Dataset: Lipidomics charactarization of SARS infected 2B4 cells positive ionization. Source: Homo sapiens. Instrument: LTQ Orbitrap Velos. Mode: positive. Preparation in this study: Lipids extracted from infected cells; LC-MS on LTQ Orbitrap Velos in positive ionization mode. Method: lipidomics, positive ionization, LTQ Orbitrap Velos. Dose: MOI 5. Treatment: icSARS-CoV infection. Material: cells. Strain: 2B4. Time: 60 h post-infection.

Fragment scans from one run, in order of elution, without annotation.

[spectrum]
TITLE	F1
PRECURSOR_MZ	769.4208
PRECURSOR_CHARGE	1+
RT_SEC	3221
n|Product m/z|abundance
1|184.0305|49
2|185.0240|4
3|377.2992|2
4|378.2933|2
5|392.3204|6
6|393.3104|3
7|395.3978|61
8|406.2936|2
9|627.6138|13
10|628.5754|72
11|629.3714|3
12|709.5718|22
13|710.5701|11
14|725.5711|4
15|726.5530|2
16|750.9826|3
17|752.3969|100
18|753.0307|3

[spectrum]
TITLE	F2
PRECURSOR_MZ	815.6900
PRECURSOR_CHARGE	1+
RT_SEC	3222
n|Product m/z|abundance
1|184.0226|100
2|185.0328|27
3|186.0341|8
4|630.6515|3
5|796.7526|4
6|797.7366|28

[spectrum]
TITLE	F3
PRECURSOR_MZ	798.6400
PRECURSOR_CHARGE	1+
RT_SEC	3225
n|Product m/z|abundance
1|184.0571|100
2|185.0341|5
3|459.3829|2
4|460.3577|1
5|502.4185|2
6|530.4747|3
7|613.6072|3
8|614.6719|1
9|615.6325|1
10|636.7031|17
11|656.7808|2
12|657.6445|41
13|664.5616|1
14|737.6312|3
15|738.6212|35
16|739.5999|30
17|755.5682|4
18|780.7864|2

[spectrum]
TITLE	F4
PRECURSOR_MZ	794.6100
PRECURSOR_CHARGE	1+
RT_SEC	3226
n|Product m/z|abundance
1|184.0318|100
2|185.0090|3
3|264.2134|6
4|265.2335|4
5|378.2706|2
6|389.2943|3
7|406.3026|7
8|526.3516|3
9|612.6353|2
10|613.6660|15
11|614.6599|8
12|615.6669|2
13|631.6536|4
14|632.6578|3
15|639.6071|4
16|653.5887|58
17|735.5872|34
18|776.6318|3

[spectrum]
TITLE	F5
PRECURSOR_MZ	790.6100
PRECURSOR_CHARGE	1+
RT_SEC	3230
n|Product m/z|abundance
1|184.0247|31
2|185.0158|8
3|186.0341|3
4|605.5792|100
5|606.2537|4
6|649.5408|12
7|731.5334|3
8|747.6281|2
9|772.6230|1
10|790.6034|1

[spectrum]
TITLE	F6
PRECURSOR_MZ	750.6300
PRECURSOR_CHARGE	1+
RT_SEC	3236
n|Product m/z|abundance
1|124.9995|1
2|184.0731|100
3|185.0768|26
4|186.0775|11

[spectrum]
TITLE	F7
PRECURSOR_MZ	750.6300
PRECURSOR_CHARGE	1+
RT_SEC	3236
n|Product m/z|abundance
1|184.0143|100
2|185.0116|32
3|186.0136|13
4|359.3142|3
5|361.3221|4
6|364.2398|33
7|365.2229|2
8|387.2819|17
9|390.2745|22
10|392.2971|10
11|511.5513|1
12|609.5387|5
13|626.6833|3
14|707.5823|1
15|732.5514|9

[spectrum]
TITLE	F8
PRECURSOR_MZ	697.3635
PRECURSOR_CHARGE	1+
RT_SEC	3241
n|Product m/z|abundance
1|305.2914|15
2|311.3469|3
3|313.2916|1
4|323.2899|100
5|340.0199|21
6|473.3138|4
7|529.4199|7
8|573.6224|5
9|585.5787|4
10|599.5905|2
11|623.5445|3
12|638.3687|1
13|640.5494|1
14|641.5269|39
15|678.9291|7
16|679.7805|40
17|680.3806|57
18|681.0433|2

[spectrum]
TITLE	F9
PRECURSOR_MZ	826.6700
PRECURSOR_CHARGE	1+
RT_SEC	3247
n|Product m/z|abundance
1|184.0296|100
2|184.9511|12
3|186.0237|2
4|627.5710|18
5|641.6782|1
6|685.6547|7
7|766.6260|2
8|767.5782|3
9|808.8046|2
10|826.6679|1

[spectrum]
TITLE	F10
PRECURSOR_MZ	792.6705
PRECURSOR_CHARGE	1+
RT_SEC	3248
n|Product m/z|abundance
1|184.0732|36
2|252.2683|11
3|264.2683|100
4|266.2843|1
5|282.2789|11
6|600.6073|1
7|612.6070|2
8|614.6232|4
9|630.6174|2

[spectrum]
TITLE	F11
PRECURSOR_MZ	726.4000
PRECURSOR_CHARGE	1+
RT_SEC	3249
n|Product m/z|abundance
1|333.3531|9
2|334.3350|25
3|339.9769|22
4|340.9766|7
5|351.3358|37
6|352.3438|100
7|363.2769|9
8|364.2480|29
9|365.2680|10
10|366.3033|4
11|390.2686|4
12|585.5177|6
13|666.5244|5
14|667.5171|3
15|683.5557|6
16|707.4834|4
17|708.7822|24
18|709.4114|56

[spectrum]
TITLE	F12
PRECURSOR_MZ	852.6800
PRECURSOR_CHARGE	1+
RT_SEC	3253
n|Product m/z|abundance
1|184.0164|100
2|184.9841|14
3|186.0202|2
4|579.6758|2
5|653.6427|2
6|667.6884|1
7|669.7046|1
8|710.7270|2
9|711.6688|10
10|721.7161|1
11|792.6155|4
12|793.6130|3
13|834.5955|2
14|835.5257|7

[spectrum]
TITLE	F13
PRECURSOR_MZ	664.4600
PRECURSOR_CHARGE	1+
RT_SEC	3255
n|Product m/z|abundance
1|551.3943|4
2|552.3967|16
3|607.5434|17
4|608.4365|100
5|609.1639|4
6|629.5855|2
7|646.6595|2
8|647.6086|2

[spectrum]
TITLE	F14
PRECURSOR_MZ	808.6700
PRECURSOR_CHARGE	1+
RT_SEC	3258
n|Product m/z|abundance
1|93.0699|2
2|95.0855|4
3|107.0856|1
4|109.1011|2
5|119.0855|1
6|121.1010|3
7|124.9997|4
8|135.1168|2
9|146.9816|3
10|184.0731|100
11|185.0766|2
12|250.2526|16
13|252.2686|2
14|262.2527|91
15|264.2682|15
16|280.2631|7
17|628.6009|2
18|630.6180|2

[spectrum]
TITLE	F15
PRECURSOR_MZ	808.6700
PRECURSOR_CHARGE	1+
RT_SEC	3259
n|Product m/z|abundance
1|184.0526|11
2|262.2398|3
3|384.4027|2
4|388.3322|2
5|390.2749|2
6|420.3735|3
7|421.3396|4
8|422.3441|2
9|446.3641|4
10|616.6622|6
11|625.5732|2
12|628.6609|100
13|629.3806|4
14|630.6763|11
15|646.6634|41
16|667.6702|56
17|749.5688|11
18|790.7007|4

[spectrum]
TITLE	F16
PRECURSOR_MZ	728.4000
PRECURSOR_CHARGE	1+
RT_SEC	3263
n|Product m/z|abundance
1|333.3583|8
2|334.4007|24
3|335.3334|6
4|337.4014|4
5|340.1780|3
6|341.0542|3
7|342.0468|16
8|342.9739|4
9|351.3743|40
10|352.3633|100
11|354.4151|21
12|364.3727|4
13|390.2700|47
14|392.3917|21
15|669.6244|4
16|685.6127|2
17|710.7330|24
18|711.4129|80

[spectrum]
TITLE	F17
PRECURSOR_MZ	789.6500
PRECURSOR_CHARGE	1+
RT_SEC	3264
n|Product m/z|abundance
1|184.0180|100
2|185.0246|21
3|186.0086|5
4|604.6042|6
5|771.6885|11

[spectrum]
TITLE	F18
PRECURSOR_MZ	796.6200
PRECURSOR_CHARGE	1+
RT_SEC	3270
n|Product m/z|abundance
1|184.0248|100
2|185.0100|5
3|264.2577|2
4|265.2869|3
5|407.3481|2
6|613.6400|6
7|614.7021|2
8|615.7067|6
9|616.7172|3
10|633.6768|3
11|641.6168|2
12|655.6215|65
13|736.6373|9
14|737.5961|88
15|753.5641|12
16|778.7159|2
17|779.5332|3
18|796.6194|4

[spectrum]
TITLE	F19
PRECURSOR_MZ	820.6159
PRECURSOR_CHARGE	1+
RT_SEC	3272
n|Product m/z|abundance
1|184.0365|100
2|184.9824|10
3|186.0456|3
4|361.3488|2
5|432.3664|3
6|434.4058|3
7|435.4541|3
8|460.3691|17
9|508.3497|2
10|549.5965|5
11|552.4214|4
12|635.6769|6
13|679.6371|15
14|760.6115|3
15|761.6191|10
16|777.6882|2
17|802.7466|4
18|803.7496|3

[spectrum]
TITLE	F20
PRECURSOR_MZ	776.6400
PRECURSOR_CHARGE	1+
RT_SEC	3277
n|Product m/z|abundance
1|184.0425|100
2|185.0380|24
3|186.0157|8
4|385.2784|16
5|387.2980|3
6|390.2701|8
7|392.2995|44
8|591.5966|4
9|633.6142|3
10|634.6879|5
11|635.6422|34
12|652.6477|9
13|733.6375|3
14|758.6572|9

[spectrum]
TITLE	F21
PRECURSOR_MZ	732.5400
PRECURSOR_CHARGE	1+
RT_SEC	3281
n|Product m/z|abundance
1|184.0309|100
2|339.2703|3
3|340.2773|5
4|341.2762|3
5|364.2555|2
6|365.2666|2
7|366.2499|1
8|392.2926|12
9|393.2887|19
10|394.3047|11
11|591.5992|47
12|713.6793|2
13|714.6259|6

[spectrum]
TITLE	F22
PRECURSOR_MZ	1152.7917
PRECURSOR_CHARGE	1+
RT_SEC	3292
n|Product m/z|abundance
1|630.7234|5
2|648.6757|32
3|649.3154|2
4|666.7509|4
5|810.8151|8
6|972.8870|12
7|990.7907|5
8|1117.7123|1
9|1134.8390|100
10|1135.7600|4
11|1139.9734|3

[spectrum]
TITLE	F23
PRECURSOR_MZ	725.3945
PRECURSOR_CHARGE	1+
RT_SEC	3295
n|Product m/z|abundance
1|333.3393|25
2|339.9836|19
3|351.3320|100
4|364.3115|1
5|707.7084|10
6|708.3978|49

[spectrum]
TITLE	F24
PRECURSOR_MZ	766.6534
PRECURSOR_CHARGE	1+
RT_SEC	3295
n|Product m/z|abundance
1|184.0732|43
2|252.2683|11
3|264.2683|100
4|266.2838|1
5|282.2788|10
6|340.3568|3
7|574.5908|1
8|586.5909|2
9|588.6075|4
10|604.6013|2
11|625.5170|1

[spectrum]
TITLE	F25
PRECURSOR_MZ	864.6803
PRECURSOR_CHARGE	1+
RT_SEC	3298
n|Product m/z|abundance
1|184.0215|100
2|565.6185|2
3|578.5768|3
4|653.6975|1
5|679.6828|4
6|681.6865|5
7|709.7878|2
8|723.6679|2
9|732.7691|1
10|733.7185|6
11|747.7064|5
12|782.5991|9
13|796.6358|1
14|805.6259|28
15|846.5599|2
16|847.7216|3

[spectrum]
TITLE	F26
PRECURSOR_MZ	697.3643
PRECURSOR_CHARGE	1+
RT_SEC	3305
n|Product m/z|abundance
1|209.2581|1
2|223.2552|1
3|305.2870|17
4|310.3058|2
5|311.2845|6
6|323.2947|100
7|339.9663|20
8|417.3001|1
9|473.2944|2
10|529.4611|3
11|567.5005|2
12|573.5245|7
13|599.5297|3
14|623.5940|6
15|641.4851|33
16|678.9418|6
17|679.6760|38
18|680.3569|73

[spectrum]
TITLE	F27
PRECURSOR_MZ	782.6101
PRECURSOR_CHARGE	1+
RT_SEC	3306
n|Product m/z|abundance
1|93.0700|3
2|95.0856|6
3|107.0854|2
4|109.1011|4
5|121.1012|3
6|124.9998|2
7|135.1167|3
8|146.9817|14
9|184.0732|100
10|264.2686|5
11|294.3153|6
12|322.3466|5
13|363.2892|40
14|391.3203|47
15|392.2924|12
16|420.3229|9
17|577.5182|6
18|599.5010|10

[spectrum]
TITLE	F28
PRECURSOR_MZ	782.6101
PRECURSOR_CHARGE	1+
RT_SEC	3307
n|Product m/z|abundance
1|184.0393|13
2|294.2951|2
3|363.2943|22
4|390.3340|3
5|391.3336|38
6|392.3061|100
7|393.3165|4
8|420.3211|85
9|421.3718|4
10|422.3445|2
11|446.3060|1
12|599.5497|8
13|602.6265|7
14|620.6684|4
15|627.6466|2
16|641.6310|25
17|723.5505|46
18|764.6596|24

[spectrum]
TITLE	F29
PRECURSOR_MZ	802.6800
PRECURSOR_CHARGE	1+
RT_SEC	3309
n|Product m/z|abundance
1|184.0080|20
2|184.9966|3
3|603.5667|1
4|617.6561|1
5|622.6546|1
6|640.6474|100
7|641.3234|3
8|659.6332|2
9|660.6176|3
10|661.6284|24
11|759.5771|4
12|784.6899|2
13|802.6743|1

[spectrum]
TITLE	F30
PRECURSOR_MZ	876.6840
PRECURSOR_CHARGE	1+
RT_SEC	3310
n|Product m/z|abundance
1|184.0277|72
2|185.0918|1
3|554.4575|1
4|564.4534|1
5|577.5546|10
6|592.5824|2
7|603.6047|3
8|605.7207|1
9|690.6099|2
10|691.6747|8
11|693.6992|1
12|735.6888|100
13|745.6338|4
14|816.5769|1
15|817.7228|3
16|841.6315|1
17|858.6182|2
18|859.8806|4

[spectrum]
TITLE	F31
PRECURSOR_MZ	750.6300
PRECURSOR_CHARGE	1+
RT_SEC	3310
n|Product m/z|abundance
1|124.9996|1
2|184.0731|100
3|185.0768|25
4|186.0776|11
5|371.0461|7
6|372.0482|2
7|387.2870|2

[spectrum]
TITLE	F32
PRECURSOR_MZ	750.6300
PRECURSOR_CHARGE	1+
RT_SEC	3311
n|Product m/z|abundance
1|184.0156|89
2|185.0171|27
3|186.0070|10
4|266.2467|3
5|359.2605|9
6|361.2410|14
7|364.2538|100
8|365.2085|7
9|366.2491|2
10|371.0148|24
11|372.0110|8
12|387.3034|45
13|390.2510|55
14|392.2673|30
15|609.5874|19
16|626.6319|12
17|707.5277|4
18|732.5854|28

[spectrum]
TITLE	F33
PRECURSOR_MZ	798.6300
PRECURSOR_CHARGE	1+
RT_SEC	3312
n|Product m/z|abundance
1|184.0195|100
2|184.9563|7
3|459.2651|6
4|460.2545|6
5|613.6441|7
6|615.7135|4
7|617.6405|5
8|618.6589|10
9|635.6890|5
10|636.6684|7
11|656.6549|2
12|657.6225|40
13|664.5891|3
14|738.6652|62
15|739.6415|75
16|740.5558|4
17|755.5880|12
18|780.6531|4

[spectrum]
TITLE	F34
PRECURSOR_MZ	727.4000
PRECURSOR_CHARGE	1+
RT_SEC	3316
n|Product m/z|abundance
1|333.4134|17
2|337.3707|4
3|338.3265|3
4|340.0469|16
5|341.0352|10
6|341.9589|25
7|351.3452|92
8|352.3512|50
9|363.3166|5
10|364.2911|11
11|365.2693|7
12|586.6055|7
13|668.5987|12
14|671.5588|4
15|683.7010|3
16|708.5302|9
17|709.5656|19
18|710.4399|100

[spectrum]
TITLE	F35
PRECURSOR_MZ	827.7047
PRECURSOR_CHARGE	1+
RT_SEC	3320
n|Product m/z|abundance
1|184.0057|100
2|184.9960|5
3|628.5677|5
4|684.6662|3
5|685.6671|4
6|686.6499|32
7|768.5609|1
8|809.7615|16

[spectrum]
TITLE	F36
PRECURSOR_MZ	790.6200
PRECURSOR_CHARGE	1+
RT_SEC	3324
n|Product m/z|abundance
1|184.0352|100
2|185.0234|14
3|186.0224|3
4|605.5920|36
5|649.5763|6
6|666.6756|2
7|731.5474|2
8|747.5790|1
9|771.7582|1
10|772.7532|2

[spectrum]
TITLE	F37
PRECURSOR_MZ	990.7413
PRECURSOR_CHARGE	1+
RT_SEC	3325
n|Product m/z|abundance
1|507.3857|16
2|521.7186|19
3|535.5994|17
4|648.7302|23
5|662.9960|18
6|666.8258|32
7|689.5369|18
8|718.6785|19
9|766.8328|25
10|772.8622|16
11|810.8353|25
12|817.2795|17
13|838.7942|26
14|908.5616|20
15|947.5090|24
16|956.0138|21
17|972.7844|100
18|973.8339|59

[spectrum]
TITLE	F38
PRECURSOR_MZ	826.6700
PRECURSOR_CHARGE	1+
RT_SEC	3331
n|Product m/z|abundance
1|184.0629|76
2|185.0407|3
3|538.5045|1
4|627.6028|18
5|683.6850|5
6|684.7800|12
7|685.6915|100
8|686.4978|5
9|766.7136|1
10|767.6198|3
11|808.6581|2

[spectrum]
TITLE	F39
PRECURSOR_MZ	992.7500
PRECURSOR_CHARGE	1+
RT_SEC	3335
n|Product m/z|abundance
1|264.2554|24
2|389.2972|23
3|485.4200|22
4|615.6254|21
5|636.6289|26
6|649.8657|24
7|668.7420|75
8|719.9606|22
9|792.2366|38
10|809.6559|35
11|812.7987|23
12|856.5916|40
13|879.5723|46
14|932.5510|29
15|964.1307|30
16|974.6669|83
17|975.9559|100
18|980.7152|23

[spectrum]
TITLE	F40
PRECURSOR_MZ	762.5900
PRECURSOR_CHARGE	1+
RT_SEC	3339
n|Product m/z|abundance
1|184.0145|100
2|185.0135|19
3|186.0070|6
4|378.3238|1
5|577.5394|10
6|621.7059|1

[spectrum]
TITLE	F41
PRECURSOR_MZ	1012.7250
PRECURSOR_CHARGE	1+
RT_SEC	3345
n|Product m/z|abundance
1|365.1033|2
2|484.3252|2
3|646.3748|2
4|670.6051|1
5|688.6257|1
6|850.6737|100
7|851.6772|14
8|1012.7248|83

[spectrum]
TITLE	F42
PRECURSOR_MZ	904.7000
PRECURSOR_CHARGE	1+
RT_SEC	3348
n|Product m/z|abundance
1|183.9785|100
2|185.0145|22
3|186.0028|7
4|298.9459|1
5|593.5464|3
6|594.5855|3
7|603.9974|2
8|604.8132|4
9|605.7442|2
10|633.6602|1
11|721.8091|3
12|768.6365|11
13|773.7005|4
14|802.9606|2
15|845.7802|2
16|848.9042|1
17|887.0449|2
18|887.9273|2

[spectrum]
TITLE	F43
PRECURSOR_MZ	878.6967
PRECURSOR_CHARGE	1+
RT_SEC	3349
n|Product m/z|abundance
1|184.0464|100
2|185.0441|4
3|564.5607|3
4|577.6953|2
5|579.6617|5
6|605.6414|3
7|695.6795|6
8|737.7529|11
9|742.6097|3
10|747.6640|19
11|760.6595|4
12|761.7002|16
13|791.6105|2
14|796.6181|6
15|810.7587|6
16|819.6425|10
17|860.7863|3
18|861.7888|5

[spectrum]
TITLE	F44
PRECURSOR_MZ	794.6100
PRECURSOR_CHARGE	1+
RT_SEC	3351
n|Product m/z|abundance
1|184.0389|100
2|184.8979|5
3|264.2430|3
4|361.2818|5
5|406.3325|3
6|434.3632|24
7|523.5832|3
8|526.4229|4
9|611.6265|3
10|613.6785|7
11|614.7425|9
12|616.6652|5
13|631.8184|2
14|632.6968|9
15|653.6108|74
16|654.2583|3
17|735.5956|42
18|776.6644|6

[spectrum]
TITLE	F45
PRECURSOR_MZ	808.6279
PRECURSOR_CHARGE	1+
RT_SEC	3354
n|Product m/z|abundance
1|184.0316|14
2|322.3264|2
3|389.3104|33
4|392.2975|18
5|417.3338|9
6|420.3253|100
7|421.3426|2
8|446.3300|5
9|512.3691|2
10|625.5550|4
11|627.6816|5
12|628.6454|10
13|645.6981|2
14|646.6547|4
15|667.6384|16
16|749.5468|20
17|750.4719|2
18|790.6544|16

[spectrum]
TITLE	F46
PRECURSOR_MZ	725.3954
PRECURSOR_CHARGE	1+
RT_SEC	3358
n|Product m/z|abundance
1|237.2222|1
2|333.3277|23
3|339.9820|17
4|351.3533|100
5|361.2453|4
6|362.2593|6
7|364.2754|20
8|365.2663|15
9|666.6096|5
10|669.5554|7
11|681.6067|1
12|682.6012|2
13|707.6017|16
14|708.4022|51

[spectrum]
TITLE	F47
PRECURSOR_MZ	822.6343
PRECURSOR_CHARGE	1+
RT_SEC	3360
n|Product m/z|abundance
1|184.0264|100
2|185.0455|5
3|406.3759|3
4|460.3829|5
5|510.4595|3
6|523.5735|4
7|549.5033|7
8|551.6169|7
9|637.7152|5
10|639.6506|3
11|642.6590|30
12|660.7495|13
13|681.6324|55
14|763.6403|60
15|764.6727|12
16|779.6181|6
17|804.6467|7
18|805.4710|4

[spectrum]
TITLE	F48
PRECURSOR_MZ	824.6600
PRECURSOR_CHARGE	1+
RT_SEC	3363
n|Product m/z|abundance
1|184.0009|22
2|184.9503|1
3|397.4340|1
4|551.5385|2
5|625.5927|1
6|639.5912|2
7|643.6763|1
8|644.6458|1
9|683.6543|100
10|684.7756|1
11|764.6280|14
12|765.6094|13
13|806.6890|5

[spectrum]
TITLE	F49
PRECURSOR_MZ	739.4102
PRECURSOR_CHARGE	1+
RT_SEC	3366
n|Product m/z|abundance
1|265.2075|6
2|303.2208|4
3|339.9464|20
4|347.3344|29
5|365.3387|100
6|378.2902|5
7|379.2899|4
8|401.2405|2
9|475.3134|4
10|592.6583|2
11|598.5741|3
12|603.5789|9
13|614.5716|4
14|615.6018|2
15|679.5895|2
16|683.5651|5
17|720.6050|3
18|722.2714|49

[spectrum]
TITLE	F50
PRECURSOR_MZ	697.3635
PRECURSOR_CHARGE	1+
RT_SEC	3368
n|Product m/z|abundance
1|151.1682|1
2|209.1191|2
3|305.2920|16
4|311.3481|5
5|312.3358|1
6|323.2969|100
7|340.0285|22
8|437.4054|1
9|551.6574|1
10|573.5039|5
11|585.4702|2
12|599.6046|3
13|623.5942|1
14|640.5524|3
15|641.5237|21
16|678.7513|15
17|679.7752|31
18|680.4203|62

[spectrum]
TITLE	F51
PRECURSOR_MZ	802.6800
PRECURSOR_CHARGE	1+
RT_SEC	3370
n|Product m/z|abundance
1|184.0265|100
2|184.9586|11
3|640.6975|4
4|661.6528|5
5|759.6154|1
6|783.7208|2
7|784.7381|12

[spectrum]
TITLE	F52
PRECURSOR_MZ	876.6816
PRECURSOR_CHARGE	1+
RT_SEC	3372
n|Product m/z|abundance
1|184.0149|100
2|184.8811|2
3|311.3284|2
4|526.3461|6
5|566.5437|1
6|577.5449|7
7|590.4979|2
8|603.6405|3
9|605.6644|1
10|691.6852|6
11|693.7457|1
12|735.6695|18
13|745.6743|3
14|816.6230|2
15|817.7004|5
16|858.8066|2
17|859.7161|3

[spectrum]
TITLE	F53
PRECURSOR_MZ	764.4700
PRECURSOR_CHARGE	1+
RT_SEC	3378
n|Product m/z|abundance
1|109.1015|2
2|120.1532|1
3|124.9992|2
4|146.9814|5
5|162.9652|1
6|184.0730|100
7|185.0767|24
8|186.0774|15
9|187.0804|2
10|210.0121|1
11|322.3464|3
12|484.5279|1
13|522.6835|1
14|554.8528|1
15|606.8256|1
16|640.6002|14
17|664.6767|1
18|679.0668|1

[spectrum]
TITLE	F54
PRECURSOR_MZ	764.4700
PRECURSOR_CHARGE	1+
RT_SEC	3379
n|Product m/z|abundance
1|184.0152|60
2|185.0136|17
3|186.0146|8
4|321.9832|20
5|322.9951|5
6|378.2664|6
7|387.2734|2
8|389.4229|13
9|390.4061|37
10|407.4319|30
11|408.4330|100
12|579.5684|4
13|617.6918|2
14|623.5516|17
15|639.7211|3
16|640.6566|27
17|746.6062|9
18|747.4720|31

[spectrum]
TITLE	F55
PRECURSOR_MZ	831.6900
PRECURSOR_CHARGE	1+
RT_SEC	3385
n|Product m/z|abundance
1|184.0378|100
2|185.0097|11
3|185.9996|4
4|646.7950|1
5|668.7036|2
6|669.7441|14
7|705.6086|2
8|771.6014|1
9|772.6125|2
10|787.5886|3
11|788.6136|3
12|813.1455|1
13|813.7577|23

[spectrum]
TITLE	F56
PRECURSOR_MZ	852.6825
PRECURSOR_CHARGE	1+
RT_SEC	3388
n|Product m/z|abundance
1|184.0177|100
2|184.8846|4
3|538.5138|2
4|551.5126|1
5|579.5953|2
6|653.6490|3
7|668.6787|1
8|669.6039|2
9|709.6957|1
10|710.6612|5
11|711.6944|45
12|721.6520|2
13|791.6022|1
14|792.6577|38
15|793.6300|22
16|794.6536|7
17|834.5096|2
18|835.5484|3

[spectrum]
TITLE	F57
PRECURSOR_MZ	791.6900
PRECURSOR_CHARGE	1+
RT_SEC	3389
n|Product m/z|abundance
1|184.0343|83
2|185.0319|19
3|186.0255|7
4|605.6273|9
5|606.6003|100
6|607.5627|2
7|645.7344|5
8|646.7849|1
9|650.5765|11
10|667.7094|5
11|732.5686|2
12|733.5179|1
13|748.6563|2
14|772.7930|1
15|773.7556|8

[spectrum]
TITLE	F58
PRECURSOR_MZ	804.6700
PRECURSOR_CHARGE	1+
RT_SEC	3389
n|Product m/z|abundance
1|184.0539|100
2|185.0393|24
3|186.0463|8
4|385.3088|3
5|418.3960|1
6|420.3517|11
7|605.6190|9
8|619.6500|3
9|663.6437|3
10|745.6184|3
11|761.7106|3
12|786.0028|1
13|786.7331|5

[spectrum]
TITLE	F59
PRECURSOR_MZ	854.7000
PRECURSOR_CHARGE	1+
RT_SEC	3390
n|Product m/z|abundance
1|184.0111|100
2|184.9848|13
3|186.0077|4
4|655.6504|7
5|670.7356|2
6|674.6600|13
7|692.7911|4
8|713.6844|13
9|714.8734|2
10|731.7626|2
11|768.4825|2
12|794.6609|40
13|795.6533|48
14|796.6619|11
15|811.6201|19
16|812.6641|7
17|836.7291|71
18|837.6458|5

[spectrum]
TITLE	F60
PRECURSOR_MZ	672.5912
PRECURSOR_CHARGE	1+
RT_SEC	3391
n|Product m/z|abundance
1|292.2003|4
2|329.3342|2
3|341.3304|3
4|399.3733|5
5|427.3154|3
6|509.5612|5
7|523.5403|2
8|571.7235|3
9|602.0931|3
10|613.0810|2
11|616.6039|4
12|626.7622|2
13|636.6469|2
14|637.5786|4
15|642.7026|9
16|644.6291|2
17|654.6127|100
18|655.5312|40

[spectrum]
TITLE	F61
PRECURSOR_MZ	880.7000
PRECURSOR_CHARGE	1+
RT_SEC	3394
n|Product m/z|abundance
1|184.0196|100
2|185.0209|27
3|186.0311|8
4|505.4930|3
5|506.5528|9
6|524.4654|1
7|593.5565|3
8|621.5952|3
9|697.7181|1
10|739.7900|4
11|749.7999|3
12|793.6217|3
13|798.6911|2
14|821.6231|3
15|837.6730|5
16|862.3195|4
17|863.5419|47
18|864.4676|2

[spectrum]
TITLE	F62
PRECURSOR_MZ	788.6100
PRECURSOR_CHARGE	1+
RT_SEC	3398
n|Product m/z|abundance
1|184.0420|100
2|185.0341|4
3|524.2911|1
4|603.5695|12
5|626.6995|3
6|647.6544|29

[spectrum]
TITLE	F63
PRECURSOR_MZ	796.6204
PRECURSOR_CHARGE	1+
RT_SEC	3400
n|Product m/z|abundance
1|184.0133|100
2|184.9818|4
3|392.2729|5
4|406.4082|2
5|420.3912|4
6|434.3656|4
7|523.4802|5
8|537.6146|2
9|613.5918|2
10|615.6782|2
11|616.6707|24
12|618.6686|2
13|634.6597|10
14|655.6017|49
15|736.5475|6
16|737.5978|49
17|753.5502|5
18|778.6605|4

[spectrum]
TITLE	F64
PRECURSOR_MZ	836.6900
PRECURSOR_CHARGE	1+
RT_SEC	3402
n|Product m/z|abundance
1|95.0855|4
2|109.1011|2
3|121.1010|2
4|135.1167|2
5|184.0731|59
6|264.2682|13
7|280.2995|18
8|292.2995|100
9|294.3150|3
10|310.3102|9
11|361.2728|3
12|362.2762|4
13|475.3725|3
14|652.5996|2
15|653.6055|2
16|656.6339|9
17|658.6489|5
18|836.6827|4

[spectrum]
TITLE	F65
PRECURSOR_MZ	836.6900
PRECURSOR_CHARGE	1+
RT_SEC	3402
n|Product m/z|abundance
1|184.0179|3
2|292.2863|3
3|361.2538|2
4|362.2785|3
5|474.3931|11
6|475.4150|21
7|476.4252|16
8|644.7019|6
9|651.5970|19
10|656.7126|100
11|657.7757|2
12|658.7349|11
13|674.7020|36
14|695.6941|6
15|776.6384|3
16|777.6490|6
17|778.6717|3
18|818.7170|6

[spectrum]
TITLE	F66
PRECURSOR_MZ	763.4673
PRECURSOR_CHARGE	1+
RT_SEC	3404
n|Product m/z|abundance
1|184.0131|65
2|185.0031|16
3|186.1007|6
4|277.2921|2
5|293.2089|2
6|321.9613|18
7|389.3809|43
8|407.3831|100
9|424.5060|2
10|578.5467|8
11|622.6609|3
12|639.6897|1
13|665.6491|1
14|745.5779|5
15|746.4339|26

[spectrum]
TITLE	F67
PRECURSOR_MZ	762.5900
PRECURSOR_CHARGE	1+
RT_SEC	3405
n|Product m/z|abundance
1|184.0049|100
2|184.9999|19
3|186.0103|9
4|378.2346|2
5|479.3457|1
6|577.5494|17
7|619.6841|1
8|620.9746|2
9|621.7407|11
10|744.6359|2

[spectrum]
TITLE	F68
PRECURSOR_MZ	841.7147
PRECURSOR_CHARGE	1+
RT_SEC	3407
n|Product m/z|abundance
1|184.0430|100
2|655.6425|1
3|656.6183|9
4|695.7957|2
5|699.7915|1
6|700.7014|4
7|717.6744|11
8|718.6573|3
9|781.5671|5
10|782.6151|4
11|823.7646|27

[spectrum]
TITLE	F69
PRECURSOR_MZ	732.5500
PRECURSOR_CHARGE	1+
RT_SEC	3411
n|Product m/z|abundance
1|184.0428|100
2|184.8106|3
3|313.2664|2
4|340.3047|1
5|364.3286|3
6|365.2885|1
7|392.3018|5
8|393.3837|6
9|394.3919|6
10|420.3549|13
11|448.3792|1
12|591.6132|18
13|714.5898|6

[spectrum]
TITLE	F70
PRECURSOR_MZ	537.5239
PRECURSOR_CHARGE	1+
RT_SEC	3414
n|Product m/z|abundance
1|99.0997|10
2|113.0735|8
3|127.0876|13
4|137.0780|7
5|141.0904|21
6|155.1052|26
7|169.1196|18
8|183.1541|10
9|225.1846|43
10|239.1971|16
11|263.2549|28
12|281.2418|100
13|282.2045|7
14|297.2422|33
15|309.2425|6
16|504.1827|12
17|518.9391|8
18|520.0387|42

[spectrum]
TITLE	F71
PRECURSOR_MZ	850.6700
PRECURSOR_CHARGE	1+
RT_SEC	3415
n|Product m/z|abundance
1|97.1011|1
2|104.1072|1
3|124.9998|4
4|146.9818|3
5|184.0732|84
6|185.0772|1
7|484.3243|4
8|670.6086|1
9|688.6203|2
10|850.6744|100

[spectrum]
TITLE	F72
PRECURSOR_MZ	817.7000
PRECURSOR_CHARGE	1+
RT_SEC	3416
n|Product m/z|abundance
1|184.0263|100
2|185.0149|18
3|185.9805|4
4|376.4060|3
5|632.6434|10
6|637.7866|2
7|654.6921|15
8|655.7085|99
9|676.6989|1
10|693.7128|2
11|757.5691|3
12|758.5753|4
13|759.6025|2
14|798.7473|4
15|799.7549|9

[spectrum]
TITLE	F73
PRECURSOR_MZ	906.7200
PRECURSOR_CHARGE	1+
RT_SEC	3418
n|Product m/z|abundance
1|184.0266|100
2|185.0301|33
3|185.9930|11
4|575.4504|2
5|592.6335|2
6|593.5269|3
7|594.4990|5
8|607.7123|2
9|646.5980|3
10|723.7988|7
11|761.6547|3
12|770.6879|4
13|775.6606|4
14|789.6862|2
15|824.7518|12
16|888.6413|5
17|889.7208|3
18|906.7272|9

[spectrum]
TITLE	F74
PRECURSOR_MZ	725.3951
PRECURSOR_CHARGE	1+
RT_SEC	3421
n|Product m/z|abundance
1|333.3295|25
2|340.0129|18
3|351.3352|100
4|361.2450|11
5|362.2532|12
6|364.2558|43
7|365.2554|30
8|600.6091|3
9|601.5378|2
10|613.4559|2
11|627.6339|3
12|666.5408|10
13|669.5504|22
14|681.5419|5
15|682.5520|4
16|706.6865|5
17|707.7052|30
18|708.4144|39
